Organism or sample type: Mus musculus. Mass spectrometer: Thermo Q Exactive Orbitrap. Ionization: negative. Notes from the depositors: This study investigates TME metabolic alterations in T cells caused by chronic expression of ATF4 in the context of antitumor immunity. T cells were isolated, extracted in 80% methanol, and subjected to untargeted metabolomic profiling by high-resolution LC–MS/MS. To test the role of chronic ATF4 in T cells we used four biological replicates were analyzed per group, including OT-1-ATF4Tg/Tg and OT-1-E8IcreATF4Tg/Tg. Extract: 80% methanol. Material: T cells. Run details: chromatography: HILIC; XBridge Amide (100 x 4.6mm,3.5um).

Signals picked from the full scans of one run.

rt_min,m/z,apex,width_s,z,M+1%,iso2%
9.48,169.992,2.3e4,14,-,-,-
9.48,199.098,2.1e4,19,-,-,-
9.48,176.056,2.0e4,15,-,-,-
9.51,117.015,4.7e4,12,-,-,-
9.51,145.041,3.1e4,34,-,-,-
9.51,130.076,3.0e4,19,-,-,-
9.51,169.012,2.7e4,7,-,-,-
9.51,229.032,2.6e4,17,-,-,-
9.51,116.985,1.8e4,7,-,-,-
9.54,222.135,1.2e5,29,-,-,-
9.54,147.025,1.1e5,10,-,-,-
9.54,147.024,1.1e5,14,-,-,-
9.54,147.036,1.0e5,14,-,-,-
9.54,147.078,4.7e4,9,-,-,-
9.54,124.051,1.8e4,14,-,-,-
9.56,174.041,1.4e5,12,-,-,-
9.56,104.043,2.4e4,70,-,-,-
9.56,255.135,2.1e4,14,-,-,-
9.59,231.062,1.2e5,10,-,-,-
9.62,89.003,1.3e5,17,-,-,-
9.62,200.056,8.3e4,7,-,-,-
9.62,130.105,6.2e4,15,-,-,-
9.62,147.217,4.0e4,12,-,-,-
9.62,147.078,3.0e4,10,-,-,-
9.62,175.061,2.5e4,26,-,-,-
9.62,141.056,2.1e4,24,-,-,-
9.62,116.086,2.1e4,15,-,-,-
9.62,164.079,2.0e4,12,-,-,-
9.65,188.056,1.5e5,9,-,-,-
9.65,130.127,9.2e4,32,-,-,-
9.65,190.015,9.1e4,21,-,-,-
9.65,205.989,7.8e4,17,-,-,-
9.65,261.073,7.5e4,9,-,-,-
9.65,347.103,5.8e4,25,-,-,-
9.65,116.929,2.3e4,34,-,-,-
9.65,214.145,2.1e4,19,-,-,-
9.65,165.023,2.1e4,10,-,-,-
9.65,220.887,2.0e4,46,-,-,-
9.65,215.104,2.0e4,27,-,-,-
9.65,155.071,1.8e4,9,-,-,-
9.68,63.962,8.3e4,15,-,-,-
9.68,239.014,4.5e4,9,-,-,-
9.68,167.968,3.3e4,7,-,-,-
9.68,173.005,2.9e4,34,-,-,-
9.68,134.054,2.3e4,17,-,-,-
9.68,129.033,2.0e4,14,-,-,-
9.71,166.028,1.5e5,10,-,-,-
9.71,212.054,1.0e5,22,-,-,-
9.71,181.945,8.7e4,14,-,-,-
9.71,165.971,8.3e4,15,-,-,-
9.71,64.970,4.7e4,17,-,-,-
9.71,168.025,4.3e4,10,-,-,-
9.71,226.039,4.0e4,15,-,-,-
9.71,254.988,3.7e4,12,-,-,-
9.71,110.899,3.0e4,51,-,-,-
9.71,175.072,2.9e4,22,-,-,-
9.71,60.020,2.8e4,22,-,-,-
9.71,255.197,2.6e4,26,-,-,-
9.71,199.170,1.9e4,15,-,-,-
9.71,91.055,1.7e4,15,-,-,-
9.74,320.092,8.5e4,8,-,-,-
9.74,188.010,5.3e4,14,-,-,-
9.74,190.072,5.2e4,80,-,-,-
9.74,130.070,5.1e4,36,-,-,-
9.74,261.109,4.0e4,7,-,-,-
9.74,203.983,3.5e4,15,-,-,-
9.74,212.104,3.2e4,65,-,-,-
9.74,163.015,2.9e4,19,-,-,-
9.74,88.063,2.2e4,20,-,-,-
9.74,87.954,2.1e4,12,-,-,-
9.76,71.014,3.6e5,7,-,-,-
9.76,186.017,1.8e5,17,-,-,-
9.76,170.043,1.5e5,19,-,-,-
9.76,89.015,8.8e4,29,-,-,-
9.76,89.033,7.4e4,15,-,-,-
9.76,664.119,4.5e4,8,-,-,-
9.79,133.055,3.1e5,10,-,-,-
9.79,132.996,1.8e5,13,-,-,-
9.79,283.264,1.7e5,345,-,-,-
9.79,133.033,1.3e5,5,-,-,-
9.79,133.003,1.2e5,8,-,-,-
9.79,133.027,9.3e4,7,-,-,-
9.79,252.973,6.0e4,17,-,-,-
9.79,190.973,5.6e4,12,-,-,-
9.79,267.072,4.3e4,14,-,-,-
9.79,132.067,2.7e4,63,-,-,-
9.79,131.060,2.7e4,10,-,-,-
9.79,187.051,2.6e4,32,-,-,-
9.82,275.021,3.8e5,8,-,-,-
9.82,267.035,3.7e5,8,-,-,-
9.82,304.991,2.6e5,10,-,-,-
9.82,130.092,2.3e5,178,-,-,-
9.82,215.017,1.3e5,15,-,-,-
9.82,101.035,1.2e5,795,-,-,-
9.82,228.028,1.1e5,20,-,-,-
9.82,274.025,9.7e4,10,-,-,-
9.82,308.992,7.4e4,7,-,-,-
9.82,206.947,6.4e4,12,-,-,-
9.82,460.995,6.4e4,5,-,-,-
9.82,120.067,6.3e4,159,-,-,-
9.82,230.991,5.4e4,12,-,-,-
9.82,121.039,5.0e4,41,-,-,-
9.82,228.928,3.5e4,15,-,-,-
9.82,154.996,3.2e4,13,-,-,-
9.82,189.067,3.2e4,87,-,-,-
9.82,143.083,2.9e4,79,-,-,-
9.82,295.140,2.9e4,19,-,-,-
9.82,254.220,2.0e4,27,-,-,-
9.85,133.031,1.6e5,12,-,-,-
9.85,130.047,1.0e5,10,-,-,-
9.85,268.947,4.1e4,13,-,-,-
9.85,112.052,3.9e4,32,-,-,-
9.85,69.009,3.8e4,249,-,-,-
9.85,265.075,1.9e4,44,-,-,-
9.88,116.068,8.3e4,39,-,-,-
9.88,249.055,4.4e4,10,-,-,-
9.88,180.078,3.4e4,17,-,-,-
9.88,236.999,3.1e4,10,-,-,-
9.88,124.048,2.2e4,15,-,-,-
9.90,130.062,1.3e5,19,-,-,-
9.90,227.202,1.0e5,202,-,-,-
9.90,253.217,9.8e4,193,-,-,-
9.90,157.123,7.4e4,197,-,-,-
9.90,253.050,5.3e4,8,-,-,-
9.90,133.036,5.1e4,12,-,-,-
9.90,166.984,4.6e4,132,-,-,-
9.90,199.098,3.4e4,34,-,-,-
9.90,118.076,3.2e4,72,-,-,-
9.90,203.023,2.8e4,10,-,-,-
9.90,157.070,2.4e4,10,-,-,-
9.90,193.035,2.1e4,10,-,-,-
9.93,133.026,1.3e5,13,-,-,-
9.93,157.087,1.0e5,287,-,-,-
9.93,221.067,6.3e4,198,-,-,-
9.93,128.030,6.0e4,10,-,-,-
9.93,136.007,3.7e4,47,-,-,-
9.93,382.101,3.7e4,7,-,-,-
9.93,90.045,3.4e4,22,-,-,-
9.96,133.055,1.9e5,7,-,-,-
9.96,185.082,8.0e4,195,-,-,-
9.96,149.065,7.6e4,140,-,-,-
9.96,220.119,3.4e4,20,-,-,-
9.96,124.003,2.2e4,12,-,-,-
9.96,212.090,2.1e4,12,-,-,-
9.99,89.015,1.1e5,12,-,-,-
9.99,89.034,7.9e4,12,-,-,-
9.99,151.023,2.8e4,92,-,-,-
9.99,152.046,2.3e4,10,-,-,-
9.99,116.057,2.3e4,60,-,-,-
9.99,403.556,2.2e4,9,-,-,-
9.99,127.883,1.9e4,15,-,-,-
10.02,200.054,4.9e4,8,-,-,-
10.02,216.028,4.8e4,12,-,-,-
10.02,78.035,4.0e4,66,-,-,-
10.02,116.078,3.0e4,17,-,-,-
10.02,207.051,2.5e4,14,-,-,-
10.05,89.002,1.4e5,17,-,-,-
10.05,136.891,3.5e4,8,-,-,-
10.05,158.912,3.2e4,12,-,-,-
10.05,165.019,2.5e4,14,-,-,-
10.10,128.040,5.9e4,13,-,-,-
10.10,143.046,4.8e4,29,-,-,-
10.10,190.109,2.9e4,32,-,-,-
10.10,130.023,2.1e4,8,-,-,-
10.13,146.040,2.8e5,10,-,-,-
10.13,344.033,2.8e5,24,1,16,15
10.13,328.058,2.6e5,24,1,13,-
10.13,146.052,2.5e5,12,-,-,-
10.13,132.853,2.3e5,8,-,-,-
10.13,132.974,2.1e5,32,-,-,-
10.13,168.028,1.6e5,29,-,-,-
10.13,147.043,1.5e5,8,-,-,-
10.13,184.002,1.0e5,29,-,-,-
10.13,236.988,9.9e4,10,-,-,-
10.13,130.127,9.8e4,29,-,-,-
10.13,146.231,9.0e4,8,-,-,-
10.13,146.038,8.5e4,19,-,-,-
10.13,145.860,8.4e4,8,-,-,-
10.13,171.139,6.2e4,15,-,-,-
10.13,130.104,5.1e4,29,-,-,-
10.13,513.067,5.0e4,13,-,-,-
10.13,155.083,4.6e4,119,-,-,-
10.13,116.105,3.9e4,22,-,-,-
10.13,144.078,3.8e4,12,-,-,-
10.13,89.037,3.1e4,12,-,-,-
10.13,199.170,2.2e4,19,-,-,-
10.13,66.018,1.7e4,15,-,-,-
10.16,308.992,3.9e5,8,-,-,-
10.16,133.055,3.8e5,17,-,-,-
10.16,133.021,3.4e5,15,-,-,-
10.16,613.163,2.7e5,8,1,26,-
10.16,130.083,2.3e5,53,-,-,-
10.16,331.055,2.1e5,10,-,-,-
10.16,244.023,2.1e5,12,-,-,-
10.16,89.047,1.6e5,13,-,-,-
10.16,133.032,1.6e5,15,-,-,-
10.16,315.081,1.5e5,10,-,-,-
10.16,293.099,1.3e5,8,-,-,-
10.16,491.086,1.2e5,10,-,-,-
10.16,132.998,1.2e5,7,-,-,-
10.16,651.118,1.1e5,8,-,-,-
10.16,72.993,1.1e5,40,-,-,-
10.16,475.112,9.3e4,10,-,-,-
10.16,152.002,4.6e4,52,-,-,-
10.16,243.098,4.0e4,27,-,-,-
10.16,132.694,3.9e4,24,-,-,-
10.16,128.074,3.4e4,37,-,-,-
10.16,170.082,2.5e4,17,-,-,-
10.18,267.036,2.5e5,7,-,-,-
10.18,130.083,2.2e5,41,-,-,-
10.18,228.049,1.9e5,13,-,-,-
10.18,274.025,1.3e5,7,-,-,-
10.18,318.024,8.5e4,10,-,-,-
10.18,302.049,8.3e4,10,-,-,-
10.18,635.145,7.8e4,10,-,-,-
10.18,440.098,4.9e4,7,-,-,-
10.18,174.056,3.7e4,141,-,-,-
10.18,129.032,3.3e4,24,-,-,-
10.18,124.003,3.2e4,13,-,-,-
10.18,161.035,2.5e4,37,-,-,-
10.18,78.986,2.3e4,34,-,-,-
10.18,82.030,2.3e4,88,-,-,-
10.18,192.088,2.2e4,75,-,-,-
10.21,89.022,3.2e5,25,-,-,-
10.21,132.972,2.9e5,17,-,-,-
10.21,133.022,1.9e5,15,-,-,-
10.21,289.018,1.1e5,8,-,-,-
10.21,269.248,7.2e4,196,-,-,-
10.21,128.031,6.8e4,29,-,-,-
10.21,231.031,6.8e4,15,-,-,-
10.21,130.095,6.4e4,92,-,-,-
10.21,159.103,4.5e4,119,-,-,-
10.21,257.114,3.9e4,19,-,-,-
10.21,127.997,3.3e4,10,-,-,-
10.21,184.062,3.2e4,95,-,-,-
10.21,369.011,2.6e4,15,-,-,-
10.24,132.996,1.8e5,15,-,-,-
10.24,149.047,5.6e4,46,-,-,-
10.24,215.017,4.9e4,10,-,-,-
10.24,130.068,3.6e4,7,-,-,-
10.24,200.129,3.6e4,10,-,-,-
10.24,126.998,3.2e4,12,-,-,-
10.24,237.061,3.0e4,73,-,-,-
10.24,125.044,3.0e4,88,-,-,-
10.27,133.175,2.9e5,19,-,-,-
10.27,172.002,1.7e5,12,-,-,-
10.27,89.015,7.9e4,10,-,-,-
10.27,130.098,3.5e4,24,-,-,-
10.27,380.010,2.4e4,19,-,-,-
10.30,156.028,1.8e5,15,-,-,-
10.30,89.047,1.8e5,7,-,-,-
10.30,259.109,1.2e5,328,-,-,-
10.30,89.034,8.4e4,19,-,-,-
10.30,131.093,5.1e4,8,-,-,-
10.30,156.998,4.2e4,34,-,-,-
10.30,77.016,4.0e4,92,-,-,-
10.33,204.004,5.1e4,32,-,-,-
10.33,279.035,4.1e4,25,-,-,-
10.33,187.051,3.0e4,19,-,-,-
10.33,142.041,2.8e4,90,-,-,-
10.33,165.078,2.3e4,27,-,-,-
10.33,169.992,1.8e4,22,-,-,-
10.35,221.976,2.8e4,15,-,-,-
10.38,133.057,1.1e5,5,-,-,-
10.38,164.039,5.2e4,27,-,-,-
10.38,76.012,3.5e4,90,-,-,-
10.38,62.021,3.4e4,103,-,-,-
10.38,190.051,3.0e4,66,-,-,-
10.38,129.092,2.3e4,25,-,-,-
10.38,166.051,2.1e4,27,-,-,-
10.41,102.056,2.1e5,29,-,-,-
10.41,175.036,1.2e5,10,-,-,-
10.41,147.043,9.2e4,10,-,-,-
10.41,89.034,8.7e4,8,-,-,-
10.41,293.099,8.6e4,10,-,-,-
10.41,317.039,8.6e4,10,-,-,-
10.41,145.998,8.3e4,10,-,-,-
10.41,134.034,6.0e4,27,-,-,-
10.41,353.037,5.1e4,10,-,-,-
10.41,281.979,3.4e4,20,-,-,-
10.41,131.060,3.2e4,52,-,-,-
10.41,145.041,3.1e4,17,-,-,-
10.41,250.031,2.8e4,19,-,-,-
10.41,267.233,2.5e4,29,-,-,-
10.41,117.078,2.0e4,32,-,-,-
10.44,382.551,2.5e5,12,2,40,-
10.44,146.040,2.2e5,10,-,-,-
10.44,191.020,8.6e4,12,-,-,-
10.44,301.065,7.9e4,12,-,-,-
10.44,128.031,6.8e4,20,-,-,-
10.44,403.149,6.1e4,8,-,-,-
10.44,201.088,2.3e4,61,-,-,-
10.47,133.033,3.1e5,14,-,-,-
10.47,89.113,2.0e5,15,-,-,-
10.47,89.047,1.5e5,20,-,-,-
10.47,219.978,5.5e4,30,-,-,-
10.47,266.005,4.8e4,30,-,-,-
10.47,115.940,3.2e4,20,-,-,-
10.50,131.035,2.5e5,37,1,11,-
10.50,103.004,3.9e4,66,-,-,-
10.50,185.057,2.4e4,43,-,-,-
10.50,265.075,2.2e4,10,-,-,-
10.52,138.030,2.3e4,15,-,-,-
10.55,127.051,3.4e5,27,-,-,-
10.55,191.056,7.9e4,311,-,-,-
10.55,128.040,6.2e4,58,-,-,-
10.55,243.039,5.9e4,14,-,-,-
10.55,227.065,4.7e4,17,-,-,-
10.55,164.079,2.9e4,12,-,-,-
10.55,195.087,2.8e4,25,-,-,-
10.55,167.083,2.4e4,22,-,-,-
10.55,249.113,2.1e4,32,-,-,-
10.55,119.070,1.8e4,14,-,-,-
10.58,89.015,7.5e4,17,-,-,-
10.58,112.937,3.9e4,15,-,-,-
10.58,130.099,3.5e4,12,-,-,-
10.58,119.039,3.2e4,8,-,-,-
10.58,173.118,2.9e4,55,-,-,-
10.58,217.119,2.7e4,56,-,-,-
10.58,274.120,2.4e4,31,-,-,-
10.58,143.083,2.4e4,66,-,-,-
10.58,414.094,2.4e4,7,-,-,-
10.58,294.069,2.3e4,12,-,-,-
10.58,92.026,2.2e4,17,-,-,-
10.61,123.045,2.0e5,771,1,8,-
10.61,242.080,9.6e4,20,-,-,-
10.61,116.068,7.3e4,47,-,-,-
10.61,292.072,6.1e4,14,-,-,-
10.61,158.912,3.4e4,53,-,-,-
10.61,195.114,2.8e4,37,-,-,-
10.61,129.032,2.2e4,27,-,-,-
10.61,119.000,1.6e4,17,-,-,-
10.64,130.083,1.8e5,14,-,-,-
10.64,373.100,1.2e5,8,-,-,-
10.64,116.106,3.1e4,17,-,-,-
10.64,104.043,2.7e4,65,-,-,-
10.64,189.989,2.5e4,24,-,-,-
10.64,199.098,2.4e4,8,-,-,-
10.64,208.073,2.3e4,12,-,-,-
10.64,170.057,1.9e4,31,-,-,-
10.64,133.001,1.7e4,10,-,-,-
10.66,132.025,6.4e4,27,-,-,-
10.66,147.045,5.8e4,81,-,-,-
10.66,131.040,4.4e4,15,-,-,-
10.66,160.911,3.7e4,60,-,-,-
10.66,195.077,2.5e4,58,-,-,-
10.66,177.968,2.3e4,15,-,-,-
10.66,166.015,1.9e4,15,-,-,-
10.69,186.038,1.4e5,19,-,-,-
10.69,202.012,1.2e5,20,-,-,-
10.69,281.248,1.0e5,277,-,-,-
10.69,383.114,6.6e4,14,-,-,-
10.69,214.033,6.1e4,29,-,-,-
10.69,287.049,5.0e4,8,-,-,-
10.69,154.087,3.6e4,83,-,-,-
10.69,230.007,3.4e4,25,-,-,-
10.69,173.093,3.2e4,70,-,-,-
10.69,303.024,3.1e4,22,-,-,-
10.69,231.060,2.9e4,17,-,-,-
10.69,146.082,2.7e4,44,-,-,-
10.69,161.994,2.6e4,27,-,-,-
10.69,165.023,2.3e4,14,-,-,-
10.69,232.082,2.0e4,20,-,-,-
10.72,644.032,1.2e5,12,-,-,-
10.72,628.059,1.1e5,14,1,22,-
10.72,72.009,1.0e5,32,-,-,-
10.72,303.035,8.6e4,12,-,-,-
10.72,130.105,4.6e4,53,-,-,-
10.72,302.040,4.2e4,12,-,-,-
10.72,150.056,3.9e4,235,-,-,-
10.72,163.080,3.5e4,150,-,-,-
10.72,112.015,3.1e4,61,-,-,-
10.72,132.071,2.6e4,24,-,-,-
10.72,200.129,2.5e4,36,-,-,-
10.72,137.044,2.4e4,34,-,-,-
10.72,115.023,2.0e4,14,-,-,-
10.75,88.988,5.6e4,41,-,-,-
10.75,91.031,5.0e4,52,-,-,-
10.75,274.044,3.7e4,14,-,-,-
10.75,104.032,3.4e4,10,-,-,-
10.75,78.986,2.4e4,48,-,-,-
10.75,132.038,2.4e4,36,-,-,-
10.75,242.176,1.8e4,27,-,-,-
10.78,89.003,1.3e5,10,-,-,-
10.78,71.014,1.2e5,38,-,-,-
10.78,212.104,3.3e4,80,-,-,-
10.78,131.006,3.0e4,19,-,-,-
10.78,135.030,2.8e4,30,-,-,-
10.78,636.046,1.9e4,12,-,-,-
10.78,220.887,1.6e4,27,-,-,-
10.81,114.020,4.2e5,26,-,-,-
10.81,130.083,1.9e5,24,-,-,-
10.81,189.005,8.2e4,15,-,-,-
10.81,346.056,8.0e4,22,-,-,-
10.81,285.081,7.1e4,12,-,-,-
10.81,132.043,6.8e4,19,-,-,-
10.81,204.979,6.2e4,14,-,-,-
10.81,263.099,5.3e4,15,-,-,-
10.81,258.070,4.6e4,19,-,-,-
10.81,130.073,3.5e4,41,-,-,-
